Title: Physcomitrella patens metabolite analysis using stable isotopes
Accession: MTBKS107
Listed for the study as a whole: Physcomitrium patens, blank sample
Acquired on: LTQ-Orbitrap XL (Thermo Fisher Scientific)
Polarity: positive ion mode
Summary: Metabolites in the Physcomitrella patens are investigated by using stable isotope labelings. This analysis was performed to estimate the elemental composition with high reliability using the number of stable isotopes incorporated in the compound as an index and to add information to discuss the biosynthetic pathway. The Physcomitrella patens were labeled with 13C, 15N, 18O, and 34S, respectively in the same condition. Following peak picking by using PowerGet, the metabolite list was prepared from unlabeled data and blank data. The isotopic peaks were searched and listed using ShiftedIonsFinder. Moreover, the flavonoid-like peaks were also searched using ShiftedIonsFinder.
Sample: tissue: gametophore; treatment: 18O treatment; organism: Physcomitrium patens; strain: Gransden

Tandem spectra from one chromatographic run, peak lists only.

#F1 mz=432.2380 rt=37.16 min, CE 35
m/e       RA
===================
263.130   24
265.262   14
267.088   42
281.018   90
369.284   53
387.090   1000

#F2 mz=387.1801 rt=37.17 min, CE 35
m/e       RA
===================
119.088   243
127.119   330
137.092   70
145.117   134
173.048   22
185.224   12
203.113   54
214.936   33
221.096   29
233.057   158
244.997   109
263.002   534
265.227   283
281.012   1000
283.239   10
369.239   196

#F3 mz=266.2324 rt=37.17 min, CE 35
m/e       RA
===================
249.058   1000
251.007   12

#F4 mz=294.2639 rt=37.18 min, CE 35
m/e       RA
===================
172.993   24
249.078   1000

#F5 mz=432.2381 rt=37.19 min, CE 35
m/e       RA
===================
127.077   12
263.159   23
265.117   16
267.232   36
281.097   87
343.185   15
369.215   62
387.122   1000
388.112   119

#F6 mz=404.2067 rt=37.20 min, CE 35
m/e       RA
===================
386.983   1000

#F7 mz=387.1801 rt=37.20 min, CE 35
m/e       RA
===================
118.971   259
127.085   294
137.020   81
144.983   117
173.080   11
185.109   18
203.043   67
221.016   11
223.146   25
233.085   120
245.052   108
262.991   516
265.230   274
281.109   1000
369.249   117
378.054   11

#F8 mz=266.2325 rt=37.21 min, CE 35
m/e       RA
===================
249.045   1000
251.042   12

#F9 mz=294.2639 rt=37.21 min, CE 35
m/e       RA
===================
173.216   21
249.040   1000

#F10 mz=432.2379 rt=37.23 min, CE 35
m/e       RA
===================
127.145   11
263.142   24
265.267   17
267.194   36
281.088   86
282.211   10
343.131   26
369.186   60
387.074   1000
388.142   103

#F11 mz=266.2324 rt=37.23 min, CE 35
m/e       RA
===================
249.024   1000
251.048   10

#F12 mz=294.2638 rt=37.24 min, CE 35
m/e       RA
===================
173.026   24
249.106   1000

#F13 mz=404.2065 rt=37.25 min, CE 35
m/e       RA
===================
369.216   15
387.149   1000

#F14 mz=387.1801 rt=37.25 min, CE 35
m/e       RA
===================
118.998   252
127.004   295
137.091   117
145.079   127
173.052   14
185.119   17
203.141   43
223.199   29
233.121   162
245.085   108
263.067   544
265.131   343
281.088   1000
283.206   11
369.043   160
370.231   26

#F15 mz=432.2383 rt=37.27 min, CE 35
m/e       RA
===================
263.131   29
265.149   18
266.959   51
281.052   79
282.255   11
343.083   44
344.057   14
369.110   64
370.306   13
387.054   1000
388.138   172

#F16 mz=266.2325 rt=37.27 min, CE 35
m/e       RA
===================
224.998   13
249.061   1000
251.122   19

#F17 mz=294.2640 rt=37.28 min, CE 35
m/e       RA
===================
173.028   21
249.042   1000

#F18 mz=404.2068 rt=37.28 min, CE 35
m/e       RA
===================
341.242   25
359.213   14
369.155   14
386.427   220
387.087   1000

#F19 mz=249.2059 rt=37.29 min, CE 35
m/e       RA
===================
102.001   23
114.986   263
115.979   231
117.111   77
118.079   46
173.214   530
174.145   1000
175.185   32
176.066   33
190.107   13
192.177   18
209.104   63
232.064   102
237.996   10

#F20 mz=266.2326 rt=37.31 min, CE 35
m/e       RA
===================
249.082   1000

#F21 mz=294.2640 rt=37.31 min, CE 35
m/e       RA
===================
173.168   20
249.071   1000

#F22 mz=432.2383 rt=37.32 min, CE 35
m/e       RA
===================
263.155   23
265.195   17
267.188   48
281.056   73
344.016   21
369.192   62
387.094   1000

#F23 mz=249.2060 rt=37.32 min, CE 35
m/e       RA
===================
102.061   34
115.064   215
115.981   225
117.046   78
118.082   68
133.013   10
173.068   385
174.080   1000
175.095   38
176.151   43
208.980   67
227.015   26
232.008   85

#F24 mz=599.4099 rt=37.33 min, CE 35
m/e       RA
===================
203.249   131
207.222   66
209.237   72
221.098   1000
247.164   96
287.294   62
299.267   163
365.275   97
373.380   59
391.263   373
419.415   132
427.424   142
441.322   64
507.315   485
525.411   60
563.307   79
580.847   70
581.478   392

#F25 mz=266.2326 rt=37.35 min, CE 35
m/e       RA
===================
247.220   15
249.072   1000

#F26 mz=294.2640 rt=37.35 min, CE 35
m/e       RA
===================
173.069   22
249.033   1000

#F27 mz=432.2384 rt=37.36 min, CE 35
m/e       RA
===================
263.054   27
267.059   47
281.137   70
342.043   12
343.080   12
344.151   26
369.212   59
387.084   1000
415.156   10

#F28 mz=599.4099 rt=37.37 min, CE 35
m/e       RA
===================
181.131   57
203.258   98
207.186   61
211.242   73
221.112   1000
247.193   121
287.342   56
299.315   170
301.324   65
365.260   82
373.342   81
391.298   354
419.317   150
427.372   180
507.335   494
525.235   58
563.394   109
581.466   473

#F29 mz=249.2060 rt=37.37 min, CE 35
m/e       RA
===================
100.981   48
102.052   24
115.008   235
116.073   262
117.135   74
134.073   12
173.033   330
174.138   1000
175.188   21
176.098   36
191.871   12
194.171   19
204.210   11
208.934   123
226.898   38
231.741   61

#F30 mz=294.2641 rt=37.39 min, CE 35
m/e       RA
===================
249.092   1000
250.008   78
275.175   22
277.208   41

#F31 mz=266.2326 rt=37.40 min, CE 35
m/e       RA
===================
224.987   25
238.158   34
249.083   1000
250.099   12
251.057   65

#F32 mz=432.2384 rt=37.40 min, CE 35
m/e       RA
===================
263.152   23
267.040   40
281.095   77
344.075   22
369.191   51
387.065   1000

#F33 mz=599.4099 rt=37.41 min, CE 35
m/e       RA
===================
203.256   110
207.149   54
211.178   57
221.226   1000
247.141   87
287.256   68
299.254   127
365.332   78
391.278   397
419.233   134
427.309   175
441.302   54
507.305   474
525.431   59
543.251   53
563.357   98
580.831   56
581.494   381

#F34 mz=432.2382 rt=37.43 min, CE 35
m/e       RA
===================
263.010   21
266.977   38
281.098   65
341.069   17
342.128   16
343.076   91
344.118   25
369.134   48
387.024   1000
388.175   97
413.416   16

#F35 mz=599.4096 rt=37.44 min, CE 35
m/e       RA
===================
203.207   84
211.227   57
221.143   1000
247.294   88
287.294   60
299.286   140
365.235   85
373.237   62
391.427   344
418.765   50
419.464   103
427.356   162
441.535   52
507.368   426
525.248   61
543.283   59
563.540   109
581.528   408

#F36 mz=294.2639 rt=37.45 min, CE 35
m/e       RA
===================
249.091   1000
276.211   13

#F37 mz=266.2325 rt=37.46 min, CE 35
m/e       RA
===================
127.042   11
225.019   91
226.056   14
238.152   13
242.844   19
245.742   29
249.225   1000
250.149   44
251.151   100

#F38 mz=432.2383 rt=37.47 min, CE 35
m/e       RA
===================
263.222   15
265.206   12
267.117   26
281.130   51
341.128   16
342.166   27
343.115   80
344.113   19
369.242   45
387.045   1000
388.072   61
390.460   11
413.141   11
415.283   13

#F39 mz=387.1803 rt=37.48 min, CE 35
m/e       RA
===================
119.039   229
127.110   344
135.161   23
137.067   79
145.018   120
167.206   17
173.075   40
203.072   57
223.207   61
233.058   171
245.003   132
263.045   500
265.154   277
281.048   1000
323.303   16
341.201   45
345.968   26
369.311   230

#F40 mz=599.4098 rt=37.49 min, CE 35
m/e       RA
===================
221.180   1000
247.249   83
281.345   41
287.140   93
299.261   126
311.277   39
355.238   41
365.288   65
373.239   55
391.320   352
401.411   54
419.376   97
427.370   161
507.372   466
525.522   58
543.391   54
563.394   122
581.523   327

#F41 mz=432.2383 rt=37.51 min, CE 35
m/e       RA
===================
263.195   13
267.053   24
281.105   57
341.077   14
342.044   26
343.085   101
344.151   30
369.200   56
387.034   1000
388.188   89
413.279   14
414.389   20
415.362   17

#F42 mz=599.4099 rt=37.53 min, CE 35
m/e       RA
===================
203.157   105
207.249   70
211.242   53
221.179   1000
247.231   76
287.203   81
299.270   102
365.224   122
373.436   79
391.331   424
401.197   75
419.305   125
427.293   256
441.346   63
507.385   542
543.255   67
563.436   138
581.388   433

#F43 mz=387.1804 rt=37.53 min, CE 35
m/e       RA
===================
119.055   235
127.057   406
133.152   29
135.111   55
144.988   144
169.180   23
185.207   59
203.062   60
221.209   23
223.124   39
233.145   213
245.177   154
263.067   596
265.259   299
281.106   1000
323.182   24
346.041   26
369.126   315

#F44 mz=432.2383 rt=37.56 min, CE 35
m/e       RA
===================
263.134   24
265.071   14
267.138   30
281.132   59
343.015   22
344.021   51
369.194   57
387.118   1000
414.346   16
415.231   16

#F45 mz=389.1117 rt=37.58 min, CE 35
m/e       RA
===================
133.093   26
149.120   117
223.188   55
264.902   16
281.144   72
282.014   24
296.949   1000
312.839   19
325.001   27
343.097   17
344.211   12
346.210   13
370.403   38
371.139   169

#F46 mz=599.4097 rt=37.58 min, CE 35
m/e       RA
===================
181.120   52
203.209   62
209.146   57
211.223   49
221.220   1000
287.222   56
299.288   82
365.236   81
391.298   320
413.433   46
419.291   182
427.394   219
441.364   76
507.276   512
525.159   64
543.380   55
563.584   55
581.455   455

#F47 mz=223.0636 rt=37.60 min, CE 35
m/e       RA
===================
182.966   112
205.239   14
207.108   1000
208.100   176
209.122   91
210.069   20
213.801   11

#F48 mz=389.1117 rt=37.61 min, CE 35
m/e       RA
===================
133.032   18
149.059   108
151.154   13
166.871   78
223.149   64
281.099   33
297.029   1000
324.985   21
353.190   15
371.057   212

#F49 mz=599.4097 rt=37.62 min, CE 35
m/e       RA
===================
203.207   137
221.229   1000
247.189   100
287.230   67
299.322   189
325.326   52
365.345   66
373.377   63
391.448   372
401.372   58
419.383   129
425.398   72
427.317   232
507.287   431
525.430   75
543.454   69
563.330   96
581.400   434

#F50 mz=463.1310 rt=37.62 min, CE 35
m/e       RA
===================
195.229   53
209.218   35
223.137   55
296.944   81
370.916   163
382.062   71
399.141   40
400.162   36
422.079   1000
427.007   87
428.997   53
438.050   71
439.141   108
439.810   73
444.168   158
445.088   852
445.953   41
460.135   39

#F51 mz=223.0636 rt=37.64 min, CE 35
m/e       RA
===================
183.111   99
204.986   21
207.112   1000
208.099   179
209.071   90
210.071   22

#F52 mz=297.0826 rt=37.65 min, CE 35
m/e       RA
===================
279.149   21
281.091   1000

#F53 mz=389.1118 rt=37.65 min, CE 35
m/e       RA
===================
133.038   19
149.058   97
167.009   63
223.030   72
281.113   44
297.044   1000
343.178   22
352.713   11
370.424   67
371.148   155

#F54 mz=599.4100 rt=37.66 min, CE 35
m/e       RA
===================
183.222   51
203.218   69
207.261   60
221.116   1000
281.339   42
299.324   120
364.769   57
365.452   60
389.139   51
391.387   374
419.368   104
427.433   164
441.444   65
453.479   51
507.434   471
525.325   75
563.360   79
581.420   379

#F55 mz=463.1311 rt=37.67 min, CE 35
m/e       RA
===================
208.040   24
209.149   38
222.990   40
281.017   31
297.139   93
299.250   33
342.996   29
370.957   82
387.078   24
399.389   36
416.992   37
422.190   1000
427.224   95
429.089   69
435.237   31
439.137   129
439.949   56
444.918   730

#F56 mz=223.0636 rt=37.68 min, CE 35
m/e       RA
===================
182.943   114
200.823   11
205.201   15
207.054   1000
208.117   209
209.091   77
210.111   16
213.146   10
214.191   15

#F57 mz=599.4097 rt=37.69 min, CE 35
m/e       RA
===================
203.152   98
207.199   69
221.134   1000
247.312   109
299.235   114
311.334   53
327.198   66
365.319   81
391.297   362
419.288   160
427.249   212
441.450   55
453.401   57
507.283   445
525.322   60
543.303   86
563.530   116
581.379   620

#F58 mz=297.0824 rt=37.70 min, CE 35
m/e       RA
===================
279.310   18
281.093   1000

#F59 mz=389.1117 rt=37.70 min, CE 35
m/e       RA
===================
133.063   38
149.037   93
166.949   62
223.133   60
281.070   22
296.914   1000
325.099   15
329.233   11
343.050   16
348.080   13
353.255   17
371.013   187
379.821   17

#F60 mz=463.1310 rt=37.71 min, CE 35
m/e       RA
===================
193.156   97
194.132   57
195.046   38
223.132   88
245.258   80
296.799   78
371.039   229
416.104   49
421.730   305
422.363   676
427.161   145
430.885   63
439.330   138
442.411   40
444.406   354
445.066   1000
446.060   43
454.154   53
